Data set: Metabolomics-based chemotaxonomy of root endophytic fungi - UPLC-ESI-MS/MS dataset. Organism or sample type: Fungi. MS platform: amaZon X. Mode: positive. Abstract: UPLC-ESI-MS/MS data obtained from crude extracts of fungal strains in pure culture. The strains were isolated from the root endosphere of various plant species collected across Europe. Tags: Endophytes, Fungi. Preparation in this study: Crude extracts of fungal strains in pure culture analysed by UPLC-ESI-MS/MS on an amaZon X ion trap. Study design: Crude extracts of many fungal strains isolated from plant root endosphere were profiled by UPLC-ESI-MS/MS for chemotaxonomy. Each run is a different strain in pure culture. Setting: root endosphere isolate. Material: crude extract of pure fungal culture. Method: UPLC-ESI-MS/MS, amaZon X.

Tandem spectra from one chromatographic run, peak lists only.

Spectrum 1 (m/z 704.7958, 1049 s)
strong (>30%): 577.298 350.164
medium (5-30%): 579.277 578.267 478.345 477.235 368.145 351.160 232.107
weak (<5%): 685.377 684.465 495.214 491.324 352.166

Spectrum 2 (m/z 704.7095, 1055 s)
strong (>30%): 577.277 350.155
medium (5-30%): 578.280 477.286 368.153 351.157 232.081
weak (<5%): 685.430 684.467 643.252 590.362 587.385 478.225 250.026

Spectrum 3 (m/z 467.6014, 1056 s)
strong (>30%): 451.232 423.231 421.263 283.141 259.036 239.136 211.950 177.026
medium (5-30%): 449.285 449.056 424.168 409.304 272.239 149.076

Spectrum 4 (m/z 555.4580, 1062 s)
strong (>30%): 539.414 537.368 511.192 467.220
medium (5-30%): 547.303 512.898 423.151 421.135 419.210 405.181 385.133 327.162 261.169 235.053

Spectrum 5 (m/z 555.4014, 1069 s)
strong (>30%): 538.291 536.528 511.244 509.199 467.205 423.123
medium (5-30%): 537.131 502.150 494.186 493.252 371.094 327.117 298.250 235.235

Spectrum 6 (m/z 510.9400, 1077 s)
strong (>30%): 468.147 467.192 438.748 438.267 430.745 423.224 353.133
medium (5-30%): 492.590 491.261 469.249 429.230 369.095 352.134 327.226

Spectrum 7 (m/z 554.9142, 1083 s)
strong (>30%): 552.858 547.243 539.327 536.411 534.205 532.689 531.050 524.554 514.032 512.077 511.185 493.469 490.462 300.296

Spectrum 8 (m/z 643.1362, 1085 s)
strong (>30%): 641.199 639.779 631.616 625.324 600.253 599.292 560.992 555.245 511.262
medium (5-30%): 593.680 549.480 509.223 405.050 199.112

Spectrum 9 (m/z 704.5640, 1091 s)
strong (>30%): 577.261 350.170
medium (5-30%): 692.860 684.455 579.307 578.294 564.492 563.496 478.251 477.230 368.176 351.167 250.101 232.083

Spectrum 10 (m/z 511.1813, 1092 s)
strong (>30%): 494.883 488.598 467.109 449.217
medium (5-30%): 495.365 487.575 482.064 475.166 469.148 468.195 467.297 440.703 420.301 302.055

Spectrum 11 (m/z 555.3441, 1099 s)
strong (>30%): 549.167 543.531 539.085 538.005 537.282 536.902 536.238 526.772 525.049 511.236 510.575 509.738 467.099 331.147

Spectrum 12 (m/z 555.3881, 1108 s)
strong (>30%): 547.303 545.801 544.600 539.241 537.171 524.978 512.201 511.158 510.016 494.856 493.127 491.995 467.270 362.856

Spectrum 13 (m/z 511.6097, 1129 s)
strong (>30%): 503.775 493.325 493.046 492.260 491.201 490.469 490.125 489.091 487.139 467.214 466.991 465.673 465.312 449.032

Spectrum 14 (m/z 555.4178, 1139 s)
strong (>30%): 544.208 542.273 537.226 536.180 534.599 512.252 511.216 509.753 494.540 493.183 492.991 362.862 317.028
medium (5-30%): 532.367

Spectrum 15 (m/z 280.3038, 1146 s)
strong (>30%): 180.031
medium (5-30%): 252.071 182.051 181.042 153.085 147.997
weak (<5%): 269.868 261.968 261.194 245.264 232.163 230.093 154.029 120.008

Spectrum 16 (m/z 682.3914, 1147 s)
strong (>30%): 665.322 555.287 228.084 210.099
medium (5-30%): 682.399 665.022 654.326 647.401 636.374 556.340 473.144 455.311 211.154 200.131

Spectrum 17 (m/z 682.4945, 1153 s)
strong (>30%): 665.262 210.105
medium (5-30%): 669.241 668.369 654.780 654.326 556.313 555.278 455.182 428.118 327.952 310.180 228.027 211.116

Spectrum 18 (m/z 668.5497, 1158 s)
strong (>30%): 541.234 228.140 210.063 196.085
medium (5-30%): 647.303 640.429 640.219 631.091 623.464 622.657 555.156 542.323 211.253 196.230

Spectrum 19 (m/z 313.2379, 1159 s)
strong (>30%): 310.992 294.991 283.729 258.249 257.259 250.086 239.159 237.178 227.147 219.124 201.209 167.130 137.074 109.073

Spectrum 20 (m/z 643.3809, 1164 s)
strong (>30%): 638.054 607.616 606.616 605.139 599.269 597.652 597.299 596.875 595.742 569.960 543.585 525.741 509.554 503.398
